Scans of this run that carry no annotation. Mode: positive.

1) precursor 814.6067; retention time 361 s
**+++ [25-100%]** 629.5406	756.5552
**++ [5-25%]** 184.0729	627.5298	628.5353
**+ [0-5%]** 341.3027	342.3065	627.5535	673.5148

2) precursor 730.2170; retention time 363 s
**+++ [25-100%]** 184.0729	727.5776
**++ [5-25%]** 544.5016	668.5142	705.5691	705.5942
**+ [0-5%]** 125.0001	185.0732	668.4896	695.4446	695.4789	728.2157	728.5919

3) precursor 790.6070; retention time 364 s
**+++ [25-100%]** 732.5562
**++ [5-25%]** 184.0736	790.6089
**+ [0-5%]** 369.3528

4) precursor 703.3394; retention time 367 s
**+++ [25-100%]** 184.0731	562.4941
**++ [5-25%]** 685.5624
**+ [0-5%]** 523.5236	561.4809

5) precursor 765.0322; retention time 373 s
**+++ [25-100%]** 623.5046	624.5089

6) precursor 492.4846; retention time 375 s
**+++ [25-100%]** 236.2374	492.4797
**++ [5-25%]** 224.2385	264.2609	264.2793	474.4610
**+ [0-5%]** 254.2390	329.2256

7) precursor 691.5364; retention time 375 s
**+++ [25-100%]** 550.4911
**++ [5-25%]** 549.4865
**+ [0-5%]** 184.0720

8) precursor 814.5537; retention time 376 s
**+++ [25-100%]** 629.5499	673.5181	814.5482
**+ [0-5%]** 385.2736

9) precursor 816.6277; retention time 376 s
**+++ [25-100%]** 758.5695
**++ [5-25%]** 184.0732	631.5566	675.5279
**+ [0-5%]** 630.5533

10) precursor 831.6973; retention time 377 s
**+++ [25-100%]** 184.0721	648.5050	772.4968	831.6901
**++ [5-25%]** 626.5142	647.5073	758.5704	771.4929
**+ [0-5%]** 758.5404	813.6243	814.5661

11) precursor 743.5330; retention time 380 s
**+++ [25-100%]** 602.5145	743.5360
**++ [5-25%]** 184.0731	600.5029	601.5088
**+ [0-5%]** 313.2733	314.2795	315.2811	599.5103

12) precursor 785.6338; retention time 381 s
**+++ [25-100%]** 184.0731	185.0755
**++ [5-25%]** 125.0003	783.0839
**+ [0-5%]** 86.0979	523.3587	602.5220

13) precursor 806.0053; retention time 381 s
**+++ [25-100%]** 184.0750	747.5745
**++ [5-25%]** 623.5135	650.5188	746.5507	747.4803	747.5217	785.5957
**+ [0-5%]** 185.0764	577.4874	623.4934	745.2068	748.5764	784.5794

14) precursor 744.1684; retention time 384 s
**+++ [25-100%]** 184.0742	599.5012	601.5049	602.5171	603.5172
**++ [5-25%]** 313.2760	314.2729	316.2829	549.4783	600.5162
**+ [0-5%]** 549.5026	575.4915	575.5219	600.4870

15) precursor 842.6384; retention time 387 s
**+++ [25-100%]** 784.5839
**++ [5-25%]** 184.0724	842.6376

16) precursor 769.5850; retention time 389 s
**+++ [25-100%]** 628.5286
**++ [5-25%]** 340.2923	580.5359	626.5222	627.5261
**+ [0-5%]** 339.2888	341.2962

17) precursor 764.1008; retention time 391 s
**+++ [25-100%]** 184.0750	579.5312	623.5027	721.4769	734.5747
**++ [5-25%]** 185.0799	186.0854	625.5192	734.5496	736.5831
**+ [0-5%]** 496.3487	601.5449	623.4677	623.5497

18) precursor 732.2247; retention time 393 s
**+++ [25-100%]** 184.0734
**++ [5-25%]** 185.0751
**+ [0-5%]** 124.9997

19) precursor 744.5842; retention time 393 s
**+++ [25-100%]** 603.5251
**++ [5-25%]** 184.0727	601.5189	602.5210

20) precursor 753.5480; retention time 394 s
**+++ [25-100%]** 613.5167	753.5375
**++ [5-25%]** 478.3063	478.3302	570.5413	580.5351	612.5046	694.5296
**+ [0-5%]** 580.5674	603.5157	612.5349	625.4324	713.4661	734.5824

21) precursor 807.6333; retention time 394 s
**+++ [25-100%]** 184.0736	624.5018	748.4960
**++ [5-25%]** 602.5059	623.4905	734.5823	747.4825
**+ [0-5%]** 146.9794	623.5119	804.9542

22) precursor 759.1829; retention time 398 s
**+++ [25-100%]** 184.0725
**++ [5-25%]** 185.0751
**+ [0-5%]** 496.3401	735.5878

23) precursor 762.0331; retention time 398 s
**+++ [25-100%]** 184.0729	185.0756
**++ [5-25%]** 125.0000
**+ [0-5%]** 86.0975	759.1603

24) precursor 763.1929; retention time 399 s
**+++ [25-100%]** 184.0729	185.0758
**++ [5-25%]** 186.0771
**+ [0-5%]** 86.0973	124.9996

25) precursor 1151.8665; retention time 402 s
**+++ [25-100%]** 760.5849	761.5846	783.5604	786.5932	787.6066	1151.8562
**++ [5-25%]** 184.0715	748.5845	755.5933	782.5553	782.5789	782.6088	783.5899
**+ [0-5%]** 749.6013

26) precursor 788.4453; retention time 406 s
**+++ [25-100%]** 184.0730	185.0760	186.0778
**++ [5-25%]** 125.0002	786.0886
**+ [0-5%]** 86.0978

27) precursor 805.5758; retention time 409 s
**+++ [25-100%]** 577.5200	805.5754
**++ [5-25%]** 504.3501	620.5683	718.5413
**+ [0-5%]** 184.0764	603.5294	664.4539	664.5252	664.5574	765.4542	765.4865	774.6081	786.6048

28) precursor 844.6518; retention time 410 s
**+++ [25-100%]** 786.6030
**++ [5-25%]** 184.0736	844.6552

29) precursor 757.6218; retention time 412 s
**+++ [25-100%]** 616.5382
**++ [5-25%]** 184.0739	615.5361

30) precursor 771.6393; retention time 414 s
**+++ [25-100%]** 630.5451
**++ [5-25%]** 184.0733	628.5377	629.5399
**+ [0-5%]** 340.2932	341.2977	342.3003	627.5365

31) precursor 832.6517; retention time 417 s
**+++ [25-100%]** 774.6019	832.6458
**++ [5-25%]** 184.0728
**+ [0-5%]** 604.5419	745.5590

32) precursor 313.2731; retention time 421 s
**+++ [25-100%]** 149.0226	313.2750
**++ [5-25%]** 91.0552	205.0851
**+ [0-5%]** 57.0352	57.0724	65.0421	71.0874	95.0922	123.1141	170.0751	239.2350	257.2412	281.2498

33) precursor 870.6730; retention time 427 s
**+++ [25-100%]** 812.6170	870.6651
**++ [5-25%]** 184.0727
**+ [0-5%]** 685.6095

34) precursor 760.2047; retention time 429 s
**+++ [25-100%]** 184.0735
**++ [5-25%]** 618.5562	619.5624
**+ [0-5%]** 125.0003	185.0763

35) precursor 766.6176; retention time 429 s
**+++ [25-100%]** 766.6141
**++ [5-25%]** 184.0733	625.5174
**+ [0-5%]** 185.0780	186.0775	187.0810	339.2949

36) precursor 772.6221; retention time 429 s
**+++ [25-100%]** 631.5576
**++ [5-25%]** 184.0728	629.5460	630.5523

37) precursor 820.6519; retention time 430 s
**+++ [25-100%]** 679.5667
**++ [5-25%]** 393.3365	762.6002

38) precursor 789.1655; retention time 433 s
**+++ [25-100%]** 184.0730
**++ [5-25%]** 125.0001	185.0754
**+ [0-5%]** 86.0977	524.3705	786.0978	787.0979

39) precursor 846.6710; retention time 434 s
**+++ [25-100%]** 788.6166	846.6674
**++ [5-25%]** 184.0724	705.5797

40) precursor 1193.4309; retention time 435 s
**+++ [25-100%]** 788.6166	810.5998
**++ [5-25%]** 789.6182	811.6047
**+ [0-5%]** 184.0739	627.5307	751.5173	751.5422

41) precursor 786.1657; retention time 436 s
**+++ [25-100%]** 184.0728
**+ [0-5%]** 124.9995	185.0767

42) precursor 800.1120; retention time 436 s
**+++ [25-100%]** 184.0729	788.6172	789.6190	800.1059
**++ [5-25%]** 339.2898	603.5350	621.5495	627.5360	628.5434	658.5773	751.5220	752.5265
**+ [0-5%]** 657.5732	659.5666

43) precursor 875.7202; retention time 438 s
**+++ [25-100%]** 788.6163	817.6401
**++ [5-25%]** 184.0723	816.6436
**+ [0-5%]** 814.6339

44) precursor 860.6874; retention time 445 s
**+++ [25-100%]** 802.6340	860.6756
**++ [5-25%]** 184.0725
**+ [0-5%]** 677.5508	801.5395

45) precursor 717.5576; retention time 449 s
**+++ [25-100%]** 576.5028	717.5578
**++ [5-25%]** 184.0726	407.3128	576.5370
**+ [0-5%]** 314.2857	325.2717	339.2831	340.2949	406.3141	602.5275	610.2427	616.5078	700.4835

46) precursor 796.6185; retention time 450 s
**+++ [25-100%]** 655.5667
**++ [5-25%]** 184.0736	369.3379

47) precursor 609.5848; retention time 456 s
**+++ [25-100%]** 311.2577	339.2899	340.2904	497.2739	553.3348	574.4911	575.5015
**++ [5-25%]** 310.2460	313.2729	337.2732	440.2097	441.2082	496.2697	593.5131

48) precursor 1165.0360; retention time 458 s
**+++ [25-100%]** 339.2861	575.4964	610.5425	833.6620
**++ [5-25%]** 311.2598	537.4951	563.4931	572.5125	572.5531	593.5134	833.1329	833.1729	834.1566	1165.0323

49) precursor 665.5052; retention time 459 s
**+++ [25-100%]** 496.2736	497.2733	552.3279	553.3327	609.3941
**++ [5-25%]** 439.2067	440.2086	441.2122	495.2616	608.3959
**+ [0-5%]** 328.0791	384.1388	647.6131	648.5776

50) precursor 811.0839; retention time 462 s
**+++ [25-100%]** 184.0737	627.5846	751.5788
**++ [5-25%]** 605.5506	626.5966	630.6118	648.6127	648.6369	669.5892	752.5867
**+ [0-5%]** 146.9833	627.5212	669.5632	750.5859

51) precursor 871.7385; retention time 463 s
**+++ [25-100%]** 813.6843
**++ [5-25%]** 184.0732	871.7325

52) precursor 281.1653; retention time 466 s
**+++ [25-100%]** 149.0242	150.0270	151.0285	281.1649
**++ [5-25%]** 206.0918	207.0905
**+ [0-5%]** 93.0399	121.0281	122.0292	123.0297	129.1399	205.0868

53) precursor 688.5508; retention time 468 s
**+++ [25-100%]** 339.2886	340.2925	341.2971	653.5470	671.5447
**++ [5-25%]** 149.0221	296.2417	315.2798	365.2996	366.3018	366.3161	367.3167	389.3058	653.5933

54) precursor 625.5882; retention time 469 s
**+++ [25-100%]** 340.2931	590.5231
**++ [5-25%]** 325.2734	326.2774	339.2894	608.5308
**+ [0-5%]** 327.2907	328.2937	589.5239

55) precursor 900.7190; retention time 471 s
**+++ [25-100%]** 842.6646	900.7131
**++ [5-25%]** 184.0723

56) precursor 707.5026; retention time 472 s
**+++ [25-100%]** 707.5029
**++ [5-25%]** 184.0738	672.5854
**+ [0-5%]** 88.0789	88.1134	89.0722	149.1302	185.0792	317.1227	351.3046	429.2387	566.5493	689.6150

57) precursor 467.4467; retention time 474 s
**+++ [25-100%]** 265.2498	309.2792	327.2896	467.4479
**++ [5-25%]** 121.1022	135.1138	247.2429
**+ [0-5%]** 81.0700	149.1309	151.1500	163.1452

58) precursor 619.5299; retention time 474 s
**+++ [25-100%]** 313.2736	619.5253
**++ [5-25%]** 271.2417	289.2526	363.2882	601.5187
**+ [0-5%]** 205.1957	261.2212	261.2561	339.2919	341.3064	527.4837

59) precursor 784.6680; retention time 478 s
**+++ [25-100%]** 184.0721	604.6047	766.6542
**++ [5-25%]** 236.2360	264.2686	586.5919	622.6120
**+ [0-5%]** 364.2926	574.5876	643.5925	725.4961

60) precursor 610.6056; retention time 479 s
**+++ [25-100%]** 311.2583	339.2916	575.5032
**++ [5-25%]** 313.2749	337.2750	341.3058	577.5272
**+ [0-5%]** 309.2433	593.5106

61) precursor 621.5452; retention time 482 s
**+++ [25-100%]** 339.2909	603.5726	621.5497
**++ [5-25%]** 236.2374	237.2405	265.2535	585.5845
**+ [0-5%]** 247.2430	254.2473	255.2513	529.4994

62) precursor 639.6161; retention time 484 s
**+++ [25-100%]** 339.2889	340.2928	604.5377
**++ [5-25%]** 265.2535	266.2573	313.2748	603.5355	606.1528	622.5480
**+ [0-5%]** 314.2782	366.3091	605.5689	605.9565	606.5215

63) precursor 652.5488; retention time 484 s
**+++ [25-100%]** 381.3018	652.5585
**++ [5-25%]** 328.2908	329.2971	353.2706	355.2845	409.3326	547.4722	604.5342	617.5289	617.5523	634.6243	635.5546
**+ [0-5%]** 327.2897

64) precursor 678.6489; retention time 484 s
**+++ [25-100%]** 339.2929	340.2942	341.2939	378.3084	379.3096	643.5621	661.5663	678.6462
**++ [5-25%]** 59.0620	305.2767	377.3050	381.2995	392.3160	580.5391

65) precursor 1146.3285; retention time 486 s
**+++ [25-100%]** 1146.3221
**++ [5-25%]** 355.0701	371.1044	429.0891	445.1209	1111.2922
**+ [0-5%]** 281.0532	341.0169	415.0374	503.1061	519.1437	835.6870	836.1715	1095.2457

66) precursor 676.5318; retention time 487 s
**+++ [25-100%]** 339.2900	377.3049	641.5508	659.5612
**++ [5-25%]** 285.2573	303.2681
**+ [0-5%]** 265.2545	325.2722	353.3037	391.3229

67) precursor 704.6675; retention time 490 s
**+++ [25-100%]** 59.0623	184.0733	339.2925
**++ [5-25%]** 60.0840	185.0762	262.2550	311.2932	365.3044	628.6260	629.5483	629.5722	687.5712
**+ [0-5%]** 125.0016	365.3245

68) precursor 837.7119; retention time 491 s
**+++ [25-100%]** 654.6187	778.6099
**+ [0-5%]** 835.0052

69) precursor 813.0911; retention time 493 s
**+++ [25-100%]** 184.0741	632.6288	650.6461	753.6014
**++ [5-25%]** 265.2737	282.2823	627.5543	628.5403	630.6572	753.4943	794.6905
**+ [0-5%]** 633.6537	649.6423	651.6440

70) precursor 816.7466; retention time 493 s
**+++ [25-100%]** 184.0731	185.0761
**++ [5-25%]** 798.6926	814.0947
**+ [0-5%]** 125.0002

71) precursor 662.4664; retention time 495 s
**+++ [25-100%]** 339.2898	341.3048	627.5356	645.5471
**++ [5-25%]** 203.1792	269.2273	287.2379	289.2537	361.2727	363.2880
**+ [0-5%]** 205.1990	271.2429	644.6204

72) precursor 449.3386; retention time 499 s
**+++ [25-100%]** 59.0631	449.3407
**++ [5-25%]** 428.8397
**+ [0-5%]** 386.3641	428.8743

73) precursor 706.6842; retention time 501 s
**+++ [25-100%]** 59.0628	184.0734
**++ [5-25%]** 60.0653	60.0840	341.3021	381.2932	408.3282	565.5591	647.5515	689.5588	704.3543
**+ [0-5%]** 407.3291	601.5220	689.6044

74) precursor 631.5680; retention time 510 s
**+++ [25-100%]** 264.2684	265.2714	613.6109
**++ [5-25%]** 252.2677	253.2722	282.2791	283.2820	293.2807	601.6115	629.5648

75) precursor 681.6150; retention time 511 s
**+++ [25-100%]** 382.3037	409.3311	410.3341	576.5074	608.3943	664.4573
**++ [5-25%]** 59.0624	381.2996	495.2632	496.2663	552.3324	575.5073
**+ [0-5%]** 551.3298	646.5811

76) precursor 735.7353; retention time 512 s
**+++ [25-100%]** 735.7292
**++ [5-25%]** 88.1125	184.0723	630.6190	648.6328
**+ [0-5%]** 59.0620	185.0769	264.2703	336.1842	631.5569	648.6056	648.6760	675.5057	733.4009

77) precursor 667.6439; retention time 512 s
**+++ [25-100%]** 632.5682
**++ [5-25%]** 339.2898	340.2934	367.3214	368.3249	650.5798
**+ [0-5%]** 341.3053	342.3087	365.3055	366.3088	631.5665

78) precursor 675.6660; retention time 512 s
**+++ [25-100%]** 657.6387
**++ [5-25%]** 264.2684	290.2844	291.2880	639.6256
**+ [0-5%]** 262.2517	263.2547	265.2713	656.6375

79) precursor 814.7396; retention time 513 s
**+++ [25-100%]** 634.6505	652.6617
**++ [5-25%]** 184.0733	629.5527
**+ [0-5%]** 284.2944	368.3874	616.6400	796.6943

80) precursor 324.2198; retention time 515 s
**+++ [25-100%]** 149.0219	205.0843	279.1524	324.2159
**++ [5-25%]** 223.1041	282.1827	289.2099
**+ [0-5%]** 113.0652	181.0551	229.1242	241.1568	266.1504

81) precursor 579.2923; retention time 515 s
**+++ [25-100%]** 301.1411
**++ [5-25%]** 579.2917

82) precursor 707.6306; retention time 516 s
**+++ [25-100%]** 407.3129	408.3206	409.3299	410.3340	602.5221
**++ [5-25%]** 59.0629	381.3009	382.3061	429.2413	436.3514	601.5181	631.6199	644.6375	690.5795

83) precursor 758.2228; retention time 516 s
**+++ [25-100%]** 758.2239
**++ [5-25%]** 184.0736	281.0506	341.0204	429.0920	503.1079
**+ [0-5%]** 147.0688	207.0336	221.0857	295.1081	355.0702	415.0284	415.0447	673.6292

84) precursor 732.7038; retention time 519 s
**+++ [25-100%]** 184.0728	732.6970
**++ [5-25%]** 591.6028	697.6078	715.5843	715.6213
**+ [0-5%]** 59.0635	369.3512	435.3343	489.4096	647.6086	672.6292	673.6050	730.2210

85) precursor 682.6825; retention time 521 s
**+++ [25-100%]** 665.4586	682.6793
**++ [5-25%]** 59.0627	496.2722	497.2684	553.3329	609.3939	647.5864	665.5848
**+ [0-5%]** 383.3335	495.2703	552.3293	608.3984	619.6354

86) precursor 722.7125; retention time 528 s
**+++ [25-100%]** 705.5020
**++ [5-25%]** 59.0621	579.3607	722.7139
**+ [0-5%]** 453.2188

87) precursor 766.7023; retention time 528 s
**+++ [25-100%]** 625.5199	766.7046
**++ [5-25%]** 88.1131	102.1280	339.2922	581.5594	684.6273	706.5002	749.5126
**+ [0-5%]** 59.0624	723.4884	749.4771	749.7468	764.1241

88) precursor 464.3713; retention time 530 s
**+++ [25-100%]** 74.0984	464.3777
**++ [5-25%]** 223.0595	377.2097
**+ [0-5%]** 149.0318	171.1311	431.0913	447.1508

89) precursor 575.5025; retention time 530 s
**+++ [25-100%]** 575.5020
**++ [5-25%]** 149.0209	205.0861	279.1577	280.1607
**+ [0-5%]** 95.0840	109.0987	150.0273	206.0902	265.2516	293.3058	297.2445	339.2883

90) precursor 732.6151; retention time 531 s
**+++ [25-100%]** 409.3311	732.6111
**++ [5-25%]** 184.0728	433.3302	627.5340
**+ [0-5%]** 205.1952	271.2454	289.2545	339.2901	385.3448	435.3479	463.3766	697.5836	715.6041

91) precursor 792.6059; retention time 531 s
**+++ [25-100%]** 792.5989
**++ [5-25%]** 88.1133	651.5311
**+ [0-5%]** 184.0712	519.4597	523.4725	547.4617	603.5297	603.5557	672.6378	672.6508	732.5625	732.6339	734.5769

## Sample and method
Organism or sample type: Homo sapiens
Genotype: empty vector
Strain: HuH-7_Lok
Time: 24 hours
Material: cells
Method: positive mode QTOF
Treatment: BSA-oleic acid
Medium: delipidated serum DMEM
Dose: 200 uM
Study: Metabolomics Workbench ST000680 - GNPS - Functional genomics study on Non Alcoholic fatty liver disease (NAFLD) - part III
